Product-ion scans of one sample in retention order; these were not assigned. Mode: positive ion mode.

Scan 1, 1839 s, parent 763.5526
283.9774|243 324.2508|181 448.9851|272 450.7912|124 491.3737|83 499.8730|104 538.5685|168 552.7529|210 559.2361|223 559.9459|98 568.8734|153 570.2574|227 574.6287|149 596.2698|269 618.7777|114 620.5370|178 626.5333|394 627.6904|146 628.7054|157 636.5496|1000 637.8040|286 643.9078|186 646.1321|379 647.0082|230 647.7979|132 649.7315|314 652.7813|366 653.8240|202 655.8273|266 676.9613|329 680.3076|186 694.9540|438 695.7557|113 703.3711|153 706.2810|111 708.4548|109

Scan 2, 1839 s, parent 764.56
251.2637|347 326.7913|204 373.7941|140 387.2936|282 394.8192|325 411.2121|279 419.0031|244 422.8200|297 476.1247|132 494.7113|100 506.5928|604 524.8332|300 559.5347|357 560.9176|633 563.4619|112 570.3010|479 595.0527|721 596.6776|925 598.2062|250 603.2852|172 634.3571|245 636.8004|750 645.6513|342 646.4824|379 653.6932|293 679.7783|171 695.6147|425 696.4013|316 704.6369|119 706.5488|713 707.3713|1000 712.5109|634 717.5809|362 719.5002|322 725.4680|139 726.8582|359

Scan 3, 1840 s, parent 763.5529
361.1078|73 378.4472|156 425.4752|73 451.0858|247 460.5349|87 493.6998|115 495.1692|234 521.8304|205 543.0707|168 544.2122|277 560.7066|62 575.1186|139 579.7080|110 595.2761|105 596.4457|80 599.5390|135 609.9051|315 626.6216|114 627.3933|338 634.2012|132 635.4713|284 637.1564|450 643.5233|104 647.1696|191 653.2938|62 661.3851|74 664.5336|170 676.4468|95 679.2828|137 683.2720|109 691.7750|78 694.5218|1000 695.5796|344 705.5834|46 706.2229|67 726.5428|345

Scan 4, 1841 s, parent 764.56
289.2129|126 371.2758|208 429.1232|138 443.6544|347 480.2946|146 495.0000|79 508.9054|261 518.6667|107 522.8024|140 540.3673|272 545.4881|586 551.5342|201 553.2967|209 578.6905|162 587.4191|423 602.3670|181 605.1724|475 607.5253|176 616.6765|342 636.9444|242 637.7977|105 643.4424|172 644.5413|188 653.3645|124 654.4167|84 662.2780|586 679.5280|213 691.1031|497 694.5733|297 696.2750|936 705.0710|373 707.4880|227 711.4154|212 716.6462|322 717.3620|1000 737.8129|339

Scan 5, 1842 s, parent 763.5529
275.2179|119 367.0731|152 409.1356|78 447.1577|234 476.4678|115 510.3810|151 511.5533|276 516.2874|130 531.2547|217 560.7097|141 561.5344|87 563.3693|77 577.6260|138 580.6685|184 604.4427|409 620.1097|118 620.9774|213 627.9717|225 635.1844|248 636.5620|1000 637.3628|396 645.2983|108 647.5623|238 655.2032|120 659.1611|131 660.5764|135 677.8476|210 678.7855|83 688.7851|233 694.7802|412 698.9115|135 707.3910|94 710.7077|154 716.6266|366 724.5560|98 727.6182|122

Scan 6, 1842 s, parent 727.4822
262.2558|127 374.1203|90 382.2788|75 456.1802|208 480.8444|140 481.3797|73 483.5497|270 494.1124|74 500.4470|85 548.8406|87 552.6221|113 580.5309|86 582.4540|176 583.2642|153 585.7052|92 586.7130|80 589.9084|312 590.8795|373 610.3315|230 621.0946|219 640.5257|98 641.3705|168 642.4539|74 646.2396|202 657.6547|360 659.1874|474 659.8973|213 662.2266|295 667.6973|116 668.6686|123 670.2957|264 679.8568|81 680.5963|1000 681.5390|123 682.2909|131 683.9706|265

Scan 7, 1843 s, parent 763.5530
328.9909|465 392.3179|349 400.4433|173 461.0806|334 471.3678|142 484.2758|172 500.8567|157 519.5363|180 566.6602|232 568.8445|610 583.0834|47 595.0522|464 626.5860|1000 627.7125|161 634.6147|389 636.4675|224 644.8217|417 645.8837|107 646.6288|116 653.9224|272 656.3105|615 678.8200|337 690.3688|170 693.6938|217 694.4242|530 695.4121|267 696.0009|215 716.7781|154 718.5272|355 727.2502|478 728.1715|460 734.7053|366

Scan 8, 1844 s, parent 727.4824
366.1750|300 416.9126|148 441.2393|239 444.1578|173 445.3640|187 449.8456|174 455.0274|132 484.8615|128 491.9494|147 493.3716|183 494.9895|170 501.1179|86 503.5789|208 539.7998|541 550.4479|144 557.8459|202 570.4639|1000 572.5697|203 591.6210|210 600.4318|623 610.7477|236 613.8555|241 637.4922|145 641.4865|588 646.2932|161 646.8405|152 660.6147|189 663.6026|193 666.4977|125 667.4631|105 669.2650|435 669.8687|156 676.7839|102 680.7044|373 681.6240|267 690.9984|162

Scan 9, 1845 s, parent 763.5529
259.1122|97 372.9456|100 377.3965|235 382.8789|327 390.2918|76 442.3765|170 446.9942|156 484.7784|95 520.6928|117 550.1116|93 558.7129|703 565.2792|129 593.5383|122 626.2640|325 627.1973|132 635.3381|189 636.4513|186 637.7144|331 644.0511|106 647.0315|579 647.5988|210 654.5330|78 657.4957|401 663.6073|114 664.1198|144 676.8636|407 694.8301|1000 698.2017|165 698.9154|205 704.1596|223 704.7806|109 705.4709|82 707.7220|239 708.5638|210 716.7567|473 717.7604|576

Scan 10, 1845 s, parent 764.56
271.1724|250 281.2500|55 469.2919|70 479.3776|103 523.2029|116 527.3742|172 536.4964|196 537.4237|205 577.7813|510 593.4167|51 596.6101|256 597.5280|265 621.1307|104 627.2230|747 628.9538|232 638.7170|151 649.2731|175 651.2825|182 661.4584|210 680.6667|56 695.7758|645 696.7776|679 704.2182|125 705.4113|202 706.7612|1000 708.2218|113 717.7544|198 718.7867|112 719.6985|156 726.9167|34

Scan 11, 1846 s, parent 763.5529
280.7091|244 356.0470|192 361.2190|120 372.2942|261 413.2500|72 494.3671|291 495.0435|200 500.7411|250 501.5363|180 517.6290|213 529.5000|46 544.8651|209 557.3334|60 568.8334|93 576.0392|190 577.0133|354 601.9852|348 626.8783|807 627.4676|226 634.8121|448 636.5400|701 645.7567|279 647.0363|122 656.4168|1000 659.2068|290 663.0953|392 694.8868|127 704.5350|669 706.5884|634 717.0436|132 717.6667|67 721.1535|285

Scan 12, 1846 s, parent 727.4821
223.0371|185 305.0386|242 432.0049|422 506.2449|260 514.1451|365 523.7466|1000 542.7299|322 550.2913|224 561.6576|459 590.5392|595 591.9462|531 600.3594|567 601.6535|245 605.4615|479 608.0463|168 610.6708|348 614.2773|306 622.4311|575 626.0779|651 636.8982|524 641.4603|778 642.5133|516 644.0456|734 646.1477|297 658.5949|384 659.5551|566 660.0826|754 667.3658|575 670.4866|598 674.3826|612 683.3596|256 686.2820|278 690.5391|351 691.7885|171 692.4112|506 697.4480|228

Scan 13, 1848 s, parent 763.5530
283.1156|206 346.2055|95 371.2986|82 383.9654|87 397.1544|269 428.5000|66 469.6789|234 483.3484|369 498.8647|80 532.2098|98 582.3007|121 617.6995|87 624.4598|219 626.5902|826 634.4131|224 636.6738|1000 642.4444|125 646.8508|144 647.5349|344 654.4897|207 656.8154|281 658.2861|259 661.5814|409 662.3998|321 663.2874|285 674.3813|372 687.0000|60 694.6166|776 695.6121|215 696.2136|102 702.4484|80 705.3555|373 706.3052|134 716.5994|727 719.2268|284 726.5116|462

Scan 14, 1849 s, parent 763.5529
265.0648|221 449.2993|140 468.2822|217 491.0806|206 498.8906|504 506.4834|243 510.2849|186 511.1999|231 532.4243|405 545.1155|109 559.8002|134 560.4794|329 570.3874|302 577.0831|167 600.9260|325 604.8040|458 613.9227|347 626.8918|319 627.4927|176 628.0107|358 633.7022|169 635.1360|244 636.3814|474 643.5321|186 645.3693|624 646.8317|247 647.6262|662 694.6824|454 695.2296|509 695.8531|434 702.7833|199 704.4509|121 706.1570|1000 709.2871|208 718.5213|334 721.2162|729

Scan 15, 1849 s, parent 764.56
256.7925|90 334.3648|176 469.3820|141 477.0833|41 483.1041|533 500.8912|135 518.1996|350 521.0576|117 536.2017|118 559.2860|117 560.7500|36 562.5062|233 563.2294|254 571.1323|766 572.8600|226 578.2732|133 600.1974|120 602.1788|611 610.3788|95 626.6126|485 628.6077|971 636.6667|46 637.5273|120 639.0261|589 647.6985|730 655.8634|123 656.9167|66 662.4167|60 667.6231|125 679.5341|260 695.9466|1000 705.3176|530 706.2027|445 718.3372|607 726.2179|200 727.4475|290

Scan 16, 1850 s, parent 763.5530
263.1263|233 349.9991|197 418.4424|119 420.9856|250 461.8454|302 469.0317|176 481.0352|194 498.2769|172 499.3200|231 503.2241|150 508.5489|440 542.5380|288 558.5366|131 560.9609|257 564.4410|189 574.7816|244 580.7486|418 595.4432|105 598.7861|144 600.5332|279 603.8966|704 606.6144|170 626.7945|1000 634.0268|153 634.5779|276 636.7336|474 645.9752|140 647.1998|776 664.3608|195 678.1538|245 682.4493|201 694.4656|839 695.6176|539 703.9100|293 704.5450|117 707.3195|578

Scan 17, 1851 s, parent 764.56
396.4480|145 413.4619|737 435.0310|177 439.3813|143 447.8309|206 464.4677|362 509.4524|233 523.4410|186 533.7826|269 555.2426|211 590.5375|198 593.6041|432 596.3193|680 602.8052|607 607.4457|195 621.4857|330 627.9567|424 628.6076|153 629.3058|387 635.5047|200 636.5854|474 640.6187|367 647.0614|670 654.5282|157 655.5116|270 659.4827|277 665.3364|343 681.7595|1000 690.2585|367 695.9525|265 696.6497|300 703.8162|345 707.6223|302 719.8363|212 725.7874|173 728.3868|167

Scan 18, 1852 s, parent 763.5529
356.9763|120 379.9434|173 420.8057|120 531.3979|269 541.8233|520 561.7728|120 569.0703|285 575.7806|207 578.1865|628 613.7081|246 618.5377|195 626.5405|167 635.2924|173 636.2614|229 636.7745|153 647.5294|146 648.0296|151 656.3179|281 671.1609|359 674.3341|168 676.0627|278 679.0315|164 694.7778|528 695.5936|478 700.5423|144 701.3659|251 702.4718|176 704.7849|485 705.4986|176 706.6213|299 716.6882|1000 717.6564|373 719.1143|145 725.6949|296 726.9849|881 737.0295|154

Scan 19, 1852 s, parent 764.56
249.2508|159 281.8648|79 299.3122|248 307.3333|39 329.8971|263 392.3734|77 456.1022|312 464.7641|359 476.0093|456 493.2846|113 511.4550|65 560.8808|83 581.0327|193 595.2500|48 604.7500|34 627.4034|296 628.8118|245 636.5739|149 637.5826|406 638.4274|654 639.4945|195 646.6000|501 647.8754|107 654.1177|69 658.3318|216 662.4405|90 679.1426|498 679.7206|409 694.9452|126 696.2529|239 696.9815|1000 707.2796|87 715.7867|62 717.0401|119 717.9167|51 718.7866|177

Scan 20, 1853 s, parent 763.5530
376.4187|264 379.0684|237 381.2820|151 386.2842|161 402.0952|394 412.9722|89 506.6136|137 507.4592|132 525.5000|57 529.7750|128 572.4522|174 590.1690|170 604.4806|973 610.1927|95 619.4453|125 623.4845|334 627.8974|227 630.0350|234 635.1701|685 636.6796|212 646.1620|175 648.0531|137 650.5457|199 678.2109|167 680.4733|141 694.6083|1000 695.5397|211 696.2500|46 703.5193|286 704.2456|427 705.3737|75 706.6924|136 715.8620|155 726.4913|163 727.4627|185 735.7071|81

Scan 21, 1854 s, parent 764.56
243.8669|412 300.3282|526 311.3100|325 316.9514|206 410.0707|384 413.1606|278 425.0425|188 463.4961|571 489.0319|548 505.9432|236 509.3714|175 511.8657|232 520.4968|255 538.6569|365 552.4709|522 554.9869|277 559.9822|533 569.1107|264 570.7801|941 596.0336|204 602.0264|844 625.6975|383 628.6633|373 637.3873|804 638.1685|329 645.9814|448 647.6993|459 657.7521|516 664.2452|328 669.4531|1000 679.1992|278 696.7496|623 703.5292|334 709.3685|249 717.5679|765 719.5701|462

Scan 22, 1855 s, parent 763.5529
283.2509|239 301.1132|132 326.3726|392 378.8841|118 382.9486|244 394.4795|270 398.4533|89 444.1667|26 468.2862|132 484.1245|125 504.1961|80 509.1715|358 512.2039|175 548.2643|283 553.9614|156 558.7285|333 560.5452|100 596.5361|214 603.0000|26 611.0416|120 619.2946|137 627.0000|26 636.6667|52 644.6191|99 647.6202|250 657.0141|449 678.8464|374 688.1390|283 694.5930|1000 695.4274|443 696.0712|306 705.0680|358 706.1172|105 707.4838|538 709.4086|280 727.2094|175

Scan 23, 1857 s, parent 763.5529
266.7896|169 376.7024|151 422.0824|300 434.3773|191 458.9117|156 480.4467|155 487.3987|507 490.9924|262 509.0923|434 531.9431|221 542.6125|151 545.9508|142 560.4097|195 566.7751|380 579.9891|324 594.5306|366 600.1998|198 607.2107|179 609.2949|220 624.6624|320 626.8351|406 627.6078|239 628.2540|346 636.8281|1000 645.1861|500 646.6855|765 649.2043|158 660.3623|152 668.1990|274 677.6992|232 694.5629|409 704.2191|606 705.3580|146 709.9562|139 717.3119|869 726.2701|136

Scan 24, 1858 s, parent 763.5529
330.9462|63 416.0788|291 490.7158|83 500.7882|42 508.2046|64 527.2238|52 543.4481|148 558.5884|244 567.8784|54 577.5320|38 580.5296|39 591.0000|14 602.4703|157 606.6592|156 625.1786|202 626.7347|224 634.7490|67 637.0353|37 638.2500|14 645.0839|173 645.6520|154 647.5286|142 649.7778|93 655.3602|74 663.4062|80 664.4504|55 682.7086|52 694.7291|1000 696.1028|300 708.8282|139 717.0496|57 724.9265|209 726.4950|308 727.4201|200

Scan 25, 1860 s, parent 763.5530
282.2500|30 329.2500|39 355.2424|295 424.7062|67 432.9930|158 504.6716|170 563.1667|55 565.3125|312 569.8950|1000 579.0057|237 603.2513|504 604.2500|42 608.5620|404 621.1442|396 627.6182|98 628.1370|244 636.0355|87 636.6319|486 637.4755|151 642.4391|246 644.5969|194 647.8758|161 656.4396|523 670.7469|259 677.0599|306 678.6655|666 694.2859|397 694.8334|32 695.4677|801 705.0330|249 705.5382|71 706.5405|477 710.5000|38 716.6019|556 717.6123|247 730.5834|37

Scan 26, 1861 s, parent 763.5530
256.8075|662 340.2023|319 345.2955|166 362.0000|64 365.8401|272 393.8599|184 412.8246|745 415.3012|449 446.0897|427 461.5393|185 492.3571|152 504.4615|137 538.5381|225 545.4471|245 549.8793|141 568.2585|425 596.7097|141 601.0000|60 608.2776|543 617.8334|74 626.5272|138 636.8693|217 645.2500|75 648.4167|50 653.3421|387 663.2911|232 694.7183|1000 695.8634|882 705.3643|175 715.4637|217 716.5670|405 721.4594|326 727.7367|721

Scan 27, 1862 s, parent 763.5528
342.9167|61 415.0019|252 455.0320|158 460.6908|142 491.0397|272 491.9571|226 492.5000|76 508.6667|76 520.3286|533 529.1125|195 529.9520|171 566.7401|251 577.1400|279 588.8661|294 599.0521|135 605.4506|154 620.5235|174 630.5027|281 635.3173|627 636.4616|802 637.2802|162 646.7666|984 653.3676|540 664.4921|357 677.5000|45 680.7500|76 694.9832|423 695.9501|1000 696.7628|334 699.0685|318 699.7500|58 706.9109|383 716.7056|642

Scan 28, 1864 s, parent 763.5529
259.9220|142 278.2033|76 294.0338|68 344.3144|123 392.9666|154 420.1655|141 453.3710|82 481.3249|170 510.8111|156 530.7909|135 544.5397|141 558.6939|105 565.8334|41 604.7070|40 636.2397|366 637.3702|453 638.2817|209 643.5406|118 644.6288|83 645.5313|47 648.4471|190 655.0679|124 677.4620|306 678.5653|131 689.5615|560 694.5962|1000 700.8183|203 703.5443|108 704.5352|256 706.2749|87 710.5456|42 717.0227|103 717.9721|54 719.3640|307 727.4709|427 728.0240|104

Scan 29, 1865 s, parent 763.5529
290.2365|190 311.0730|156 383.1421|162 422.7947|52 455.4428|53 522.4265|102 532.7075|58 558.9890|91 568.5000|11 582.2815|99 594.5364|84 611.5510|39 626.6987|354 636.3398|140 637.1193|227 644.7500|24 649.6401|38 657.1592|134 669.3683|25 677.3061|35 679.3619|49 688.9264|87 692.2848|240 694.6017|1000 695.5599|103 696.3684|219 701.0538|126 703.8744|89 704.3981|142 706.3334|21 710.2136|221 716.3137|133 725.9463|86

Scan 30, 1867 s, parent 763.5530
217.0833|35 251.2051|78 406.9019|483 484.5871|293 504.2084|77 506.3176|259 525.8973|199 567.5433|122 579.7801|127 591.4003|242 598.1957|130 616.2822|182 618.9167|36 626.6481|783 627.6423|241 635.5933|202 636.1332|122 636.6523|1000 645.5010|188 648.4545|54 656.1008|332 662.3774|505 667.4865|312 676.9385|325 685.5389|72 694.2954|591 694.8455|176 695.7262|346 703.3334|31 704.5452|91 716.4167|35 716.9948|563 717.9167|48 735.8090|223

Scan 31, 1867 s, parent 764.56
347.2909|136 371.4488|191 393.3157|292 421.3757|206 432.2787|228 441.1244|671 446.2648|647 448.1972|354 448.8116|342 462.3636|212 489.4470|598 511.2876|172 513.2787|301 523.2429|408 561.5569|409 577.6242|166 596.7209|575 600.9584|193 621.4462|216 627.7748|168 628.3638|784 636.1186|280 636.9304|1000 637.6185|218 647.7039|324 652.6152|439 664.2938|611 682.3620|184 686.6107|340 695.5914|284 696.5610|585 703.2147|493 706.2742|265 718.6232|575 719.4561|490 745.3335|526

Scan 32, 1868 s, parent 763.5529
282.1255|98 336.1797|242 371.1667|32 395.4693|104 435.0396|155 457.3333|33 505.1654|283 509.8711|357 510.4783|593 546.2333|415 559.3314|173 570.7007|66 575.1124|102 576.5430|122 577.0888|234 587.5719|199 593.4717|272 600.0549|93 626.0974|231 627.6600|123 634.6144|79 637.8000|58 638.3517|441 646.7856|234 655.1975|69 655.8754|95 658.3394|311 677.3970|186 679.4208|290 680.6132|155 686.0000|41 694.6517|1000 695.4537|662 704.6523|586 717.4631|398 719.6132|419

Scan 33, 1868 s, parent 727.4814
210.1773|155 282.8370|142 317.1201|135 410.1715|183 420.6688|200 453.3222|151 470.9768|198 490.8470|267 510.9227|271 523.6203|206 530.2910|311 532.9941|132 535.1806|198 540.4153|149 543.1276|156 544.0157|214 544.5652|260 575.1147|148 576.2051|177 583.1141|289 585.2522|212 590.3648|172 601.3007|215 608.7629|372 638.4900|317 641.5349|612 642.2689|1000 643.2640|266 658.4417|764 659.9510|290 667.0255|151 670.0538|208 670.5977|234 679.4427|176 690.6267|139 694.1086|128

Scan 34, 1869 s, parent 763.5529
336.3037|385 373.3179|150 452.1050|262 505.1183|80 518.9328|263 519.7774|110 551.0013|168 559.2584|215 560.3714|184 567.5000|38 599.0270|153 602.9523|63 610.2795|180 612.0890|278 626.5923|1000 627.6466|437 629.0475|139 631.6979|182 636.1971|124 637.3275|218 644.3995|326 646.2139|518 647.3182|263 657.2761|129 678.5834|61 690.2819|202 694.3936|170 694.9967|158 695.7482|190 696.4461|109 705.1270|68 706.1464|279 715.9167|37 716.7889|766 720.4175|149 726.5239|271

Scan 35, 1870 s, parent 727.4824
276.7580|211 364.4214|114 386.3628|77 392.2958|55 431.2628|326 434.7272|128 453.4532|62 454.1759|167 454.7853|131 455.7130|86 459.3985|154 464.8271|96 475.0470|72 477.4551|70 478.1947|55 502.9590|115 531.1934|95 533.2511|245 559.4505|135 572.1477|161 598.8702|220 609.5054|110 633.8921|194 636.5358|109 637.4445|68 641.3615|1000 642.4600|330 652.8842|188 656.4475|108 658.0825|166 658.7601|542 668.0926|225 670.7511|134 672.3185|123 690.1279|80 700.6082|165

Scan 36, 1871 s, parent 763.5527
284.8745|140 295.1113|118 365.3590|172 375.4167|69 421.1211|123 466.8616|158 490.6935|189 510.1342|242 511.5352|105 517.1324|191 529.6924|334 551.2036|293 575.7227|424 580.1667|69 591.7000|424 611.3586|248 621.4579|168 626.2854|983 626.8823|792 634.8099|339 636.6530|221 637.6380|697 643.8912|470 644.5466|96 645.9778|351 680.6628|216 687.3816|223 691.6049|415 693.7991|610 694.6442|1000 695.8363|416 705.1998|289 705.7241|118 720.5860|285 722.2104|81 734.5499|151

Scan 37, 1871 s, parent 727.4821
305.2923|149 381.9792|324 397.2863|164 416.3570|113 422.0930|444 447.4250|305 461.4863|174 465.8622|189 474.4975|198 494.0249|137 499.3603|122 507.2983|127 517.5183|271 530.9454|151 541.8743|122 557.3671|303 573.8265|281 577.5356|152 590.7119|427 596.5693|297 601.1552|192 608.0070|353 610.7510|202 612.4867|204 640.9336|1000 643.4204|254 654.4509|188 658.7809|864 659.4364|343 667.4304|502 669.9255|287 670.5438|458 680.7531|447 682.7795|222 686.4235|219 690.9853|718

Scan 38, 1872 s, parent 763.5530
411.7638|397 481.3678|183 486.4539|192 498.4580|133 503.9286|297 511.4155|428 563.4230|280 569.8603|228 570.6768|383 577.9312|302 579.3240|302 580.3481|943 590.0890|403 599.5459|202 600.9975|513 612.2177|204 620.7955|125 627.8626|1000 635.2500|76 636.6143|821 637.5317|597 638.7806|237 642.8076|201 644.3334|72 647.1125|426 652.4539|978 654.8334|75 678.9598|498 680.8589|183 694.5766|300 695.6185|439 704.3859|205 706.3729|281 709.0292|172 716.3006|778 727.6794|583

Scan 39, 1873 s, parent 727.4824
343.7839|110 379.7292|156 385.2167|76 418.4191|142 437.1144|95 447.2242|194 447.7570|237 483.7842|126 511.1770|161 533.7848|96 541.5465|76 543.4977|110 545.2773|82 554.2458|134 582.5332|146 583.2855|178 590.6370|245 591.6948|190 592.1959|84 601.6942|141 610.9416|112 623.0804|118 628.8884|330 636.5536|89 641.1321|720 642.4149|162 651.7443|167 658.6119|345 659.8242|341 660.7770|106 664.8588|196 668.3951|222 680.5522|1000 681.0540|298 681.5740|284 682.6553|170

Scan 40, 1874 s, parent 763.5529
372.3776|95 415.3523|355 489.1282|201 493.0142|348 512.0000|35 534.6232|368 541.8071|122 558.8430|227 581.5834|44 593.2921|201 602.2811|139 618.2500|54 625.6331|568 626.5151|637 636.6140|364 645.9430|220 656.1367|125 661.5851|416 663.4473|168 673.0392|332 674.9857|296 677.2830|265 678.1634|276 680.7500|57 686.7011|311 694.5839|1000 695.8244|251 696.3793|778 706.2232|135 710.2061|203 716.5854|549 719.3426|371 726.4434|917

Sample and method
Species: Thalassiosira pseudonana
Instrument: Thermo Scientific LTQ FT Ultra
Method: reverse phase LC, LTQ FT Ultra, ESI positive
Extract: 90:10 water:acetonitrile
Data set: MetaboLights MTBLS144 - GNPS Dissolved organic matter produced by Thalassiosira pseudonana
